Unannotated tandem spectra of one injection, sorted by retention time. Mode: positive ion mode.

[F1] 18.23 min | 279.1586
# strong [>33%]
149.0234

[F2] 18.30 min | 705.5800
# strong [>33%]
184.0733
# medium [8-33%]
185.0769,186.0778
# weak [<8%]
124.9997

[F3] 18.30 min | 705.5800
# strong [>33%]
184.0223
# medium [8-33%]
185.0042,186.0367,687.5419
# weak [<8%]
686.5837

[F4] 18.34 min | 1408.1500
# strong [>33%]
703.5485,704.5530,886.5778,887.6274
# medium [8-33%]
705.5216,888.6090
# weak [<8%]
367.0451,685.5358,686.5359,717.5682,718.6050

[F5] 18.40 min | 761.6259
# strong [>33%]
184.1236,703.6559,743.6058
# medium [8-33%]
185.2241,371.2942,429.2408,634.1058,683.8815,685.8740
# weak [<8%]
301.1877,355.2352,449.2011,502.2110,520.6076,554.2082,597.0728,744.3838

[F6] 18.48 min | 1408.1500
# strong [>33%]
703.6074,704.5879,886.6449,887.6356
# medium [8-33%]
705.5847,888.6488
# weak [<8%]
685.6199,686.6336,717.5366,718.5914,885.9521

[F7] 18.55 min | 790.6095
# strong [>33%]
732.5573
# medium [8-33%]
184.0618,649.5668
# weak [<8%]
605.6337,610.5829

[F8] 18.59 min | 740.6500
# strong [>33%]
184.0711
# medium [8-33%]
185.0598,186.0555,710.7527,722.6970
# weak [<8%]
599.6286,721.6594

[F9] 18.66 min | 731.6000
# strong [>33%]
184.0732
# medium [8-33%]
185.0771,186.0779
# weak [<8%]
237.0796

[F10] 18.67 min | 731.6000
# strong [>33%]
184.0825
# medium [8-33%]
185.0938,186.1013,682.2689,713.6426
# weak [<8%]
681.3207,683.3411

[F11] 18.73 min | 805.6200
# strong [>33%]
184.0016,745.4701,746.4675
# medium [8-33%]
621.4838,622.4628,787.5577
# weak [<8%]
747.4487

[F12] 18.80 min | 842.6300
# strong [>33%]
784.6710
# medium [8-33%]
657.6082,783.6782,804.6461
# weak [<8%]
184.1657,605.7310,656.6392,805.6337

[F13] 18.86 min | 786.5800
# strong [>33%]
184.0734,185.0771,186.0778
# medium [8-33%]
187.0814
# weak [<8%]
124.9998

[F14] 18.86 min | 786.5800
# strong [>33%]
184.0081,185.0363,186.0346
# medium [8-33%]
187.0339,743.4456
# weak [<8%]
645.5223

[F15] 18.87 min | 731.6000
# strong [>33%]
184.0733
# medium [8-33%]
185.0770,186.0779
# weak [<8%]
124.9995

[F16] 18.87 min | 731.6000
# strong [>33%]
184.0228
# medium [8-33%]
185.1044,186.0707,713.6133

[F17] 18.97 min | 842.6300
# strong [>33%]
657.7271,783.5616,784.6511
# medium [8-33%]
804.6396
# weak [<8%]
184.1049,656.6759,659.6504,782.7822,810.6570

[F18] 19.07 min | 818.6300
# strong [>33%]
760.6749
# medium [8-33%]
184.1176,677.5060,759.7958
# weak [<8%]
780.6320

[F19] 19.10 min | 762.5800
# strong [>33%]
184.0733,185.0770,186.0779
# medium [8-33%]
187.0814
# weak [<8%]
124.9998

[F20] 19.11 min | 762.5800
# strong [>33%]
184.0574,185.0215,186.0393
# medium [8-33%]
187.0826
# weak [<8%]
188.0667

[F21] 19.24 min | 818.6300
# strong [>33%]
184.1842,760.7216
# medium [8-33%]
759.6318,780.6535,781.6051
# weak [<8%]
532.5229,547.2540,631.5214,633.7197,635.6605,677.7441,800.5611

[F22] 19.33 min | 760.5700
# strong [>33%]
184.0504
# medium [8-33%]
185.0331,186.0499

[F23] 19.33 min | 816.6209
# strong [>33%]
631.6600,675.5713,758.7309
# medium [8-33%]
184.1673,757.8508
# weak [<8%]
339.3450,527.4799,550.5031,629.7262,773.7321

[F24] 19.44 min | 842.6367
# strong [>33%]
783.5494,784.6636
# medium [8-33%]
657.6476,659.5950
# weak [<8%]
184.1416,656.8899,761.6265,810.7483

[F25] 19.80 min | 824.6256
# strong [>33%]
766.5458
# medium [8-33%]
544.3799,765.6168,792.6194
# weak [<8%]
570.4813,641.5350

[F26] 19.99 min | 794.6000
# strong [>33%]
184.0909,735.5980
# medium [8-33%]
185.1062,611.6359
# weak [<8%]
186.1043,526.3687,527.3790,528.4203

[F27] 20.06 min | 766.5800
# strong [>33%]
184.0169,625.4755,706.5055
# medium [8-33%]
707.4935
# weak [<8%]
526.3041,705.5004

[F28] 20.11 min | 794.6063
# strong [>33%]
184.1105,735.5807
# medium [8-33%]
611.5784
# weak [<8%]
734.8275

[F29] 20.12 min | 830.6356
# strong [>33%]
647.5569
# medium [8-33%]
146.9817,184.0732,646.5513,771.5498

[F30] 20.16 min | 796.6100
# strong [>33%]
184.0103
# medium [8-33%]
185.0079,736.5379
# weak [<8%]
186.0004,612.5239,735.7150,737.5710

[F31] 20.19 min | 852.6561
# strong [>33%]
794.5908
# medium [8-33%]
793.5932
# weak [<8%]
254.0963,464.3695,506.4521,524.4247,566.0094,629.5257,706.4274,711.4905,754.5954,767.5823,792.5286,798.3332,821.1731,832.6018,834.6297

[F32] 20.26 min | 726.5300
# strong [>33%]
364.2833,365.2609,366.2333
# medium [8-33%]
361.2841,362.2947,363.3264,707.5612,708.5630
# weak [<8%]
266.2746,267.2599

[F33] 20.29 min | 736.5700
# strong [>33%]
184.0733
# medium [8-33%]
185.0769,186.0777
# weak [<8%]
124.9998

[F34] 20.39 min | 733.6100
# strong [>33%]
183.9937
# medium [8-33%]
185.0786,186.0573
# weak [<8%]
715.5479

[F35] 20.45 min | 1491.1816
# strong [>33%]
731.6053,732.6149,760.6101,761.6284,943.6434,944.6476
# medium [8-33%]
774.6312,775.6344
# weak [<8%]
745.6885,746.7299,1433.1504

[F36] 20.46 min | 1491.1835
# strong [>33%]
731.5480,760.5531,943.5916
# medium [8-33%]
774.5406
# weak [<8%]
713.5171,745.5910

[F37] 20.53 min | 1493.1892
# strong [>33%]
734.6075,760.5986,945.6696
# medium [8-33%]
731.8240,732.7141,733.7561,748.6376,761.5941,762.5914,774.5914,943.7173,944.7001,946.7260
# weak [<8%]
763.6769,776.4872,917.7128,1435.2118

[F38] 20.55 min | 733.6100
# strong [>33%]
184.0829
# medium [8-33%]
185.0897,186.0831,715.7504

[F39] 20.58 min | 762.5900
# strong [>33%]
184.0242
# medium [8-33%]
185.0038,186.0168

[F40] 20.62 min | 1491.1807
# strong [>33%]
731.6324,760.6146,943.6722
# weak [<8%]
745.7086,774.6964

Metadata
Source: Homo sapiens
Mass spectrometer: LTQ Velos ETD
Material: blood plasma
Clinical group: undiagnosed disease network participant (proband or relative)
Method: LC-MS/MS lipidomics positive mode
Project: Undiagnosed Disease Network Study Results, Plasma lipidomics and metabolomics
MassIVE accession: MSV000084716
